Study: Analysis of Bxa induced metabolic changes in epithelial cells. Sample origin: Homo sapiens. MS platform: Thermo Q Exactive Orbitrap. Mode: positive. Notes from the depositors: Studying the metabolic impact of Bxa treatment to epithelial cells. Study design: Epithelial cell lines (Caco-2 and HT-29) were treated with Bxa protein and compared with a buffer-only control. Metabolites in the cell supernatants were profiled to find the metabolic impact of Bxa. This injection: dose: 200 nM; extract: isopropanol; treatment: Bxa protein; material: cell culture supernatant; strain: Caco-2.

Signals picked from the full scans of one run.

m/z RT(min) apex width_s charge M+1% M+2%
167.013 10.10 6.4e4 14 - - -
156.077 10.10 1.3e5 1 - - -
203.081 10.11 1.2e5 19 - - -
74.096 10.13 9.0e4 2 - - -
184.986 10.13 2.2e4 114 - - -
570.458 10.14 2.0e4 42 - - -
350.893 10.14 2.0e4 32 - - -
289.293 10.17 5.3e4 191 - - -
123.080 10.18 1.9e4 241 - - -
84.960 10.19 9.0e4 106 - - -
282.905 10.20 2.9e4 36 - - -
203.081 10.21 1.2e5 6 - - -
296.046 10.21 8.0e4 32 - - -
124.087 10.21 2.1e4 29 - - -
100.112 10.22 2.3e4 362 - - -
156.077 10.22 8.9e4 7 - - -
170.092 10.23 1.9e5 6 - - -
482.405 10.23 3.0e4 143 - - -
288.922 10.23 4.1e4 42 - - -
203.081 10.24 1.2e5 2 - - -
262.180 10.24 3.2e4 141 - - -
132.102 10.25 1.3e5 62 - - -
330.300 10.25 2.5e4 161 - - -
86.096 10.25 5.8e4 29 - - -
316.321 10.26 1.1e5 163 - - -
146.081 10.26 5.8e4 77 - - -
74.096 10.26 1.0e5 11 - - -
203.081 10.28 1.2e5 5 - - -
438.379 10.29 2.3e4 222 - - -
170.092 10.31 1.2e5 2 - - -
130.159 10.31 2.1e4 362 - - -
220.935 10.31 4.7e4 40 - - -
163.133 10.32 1.5e5 32 - - -
156.077 10.32 8.0e4 2 - - -
228.196 10.33 4.8e4 362 - - -
162.076 10.33 5.6e4 64 - - -
491.247 10.33 2.2e4 4 1 20 -
226.952 10.35 2.1e4 26 - - -
158.027 10.37 1.3e5 48 - - -
623.396 10.37 1.9e4 2 - - -
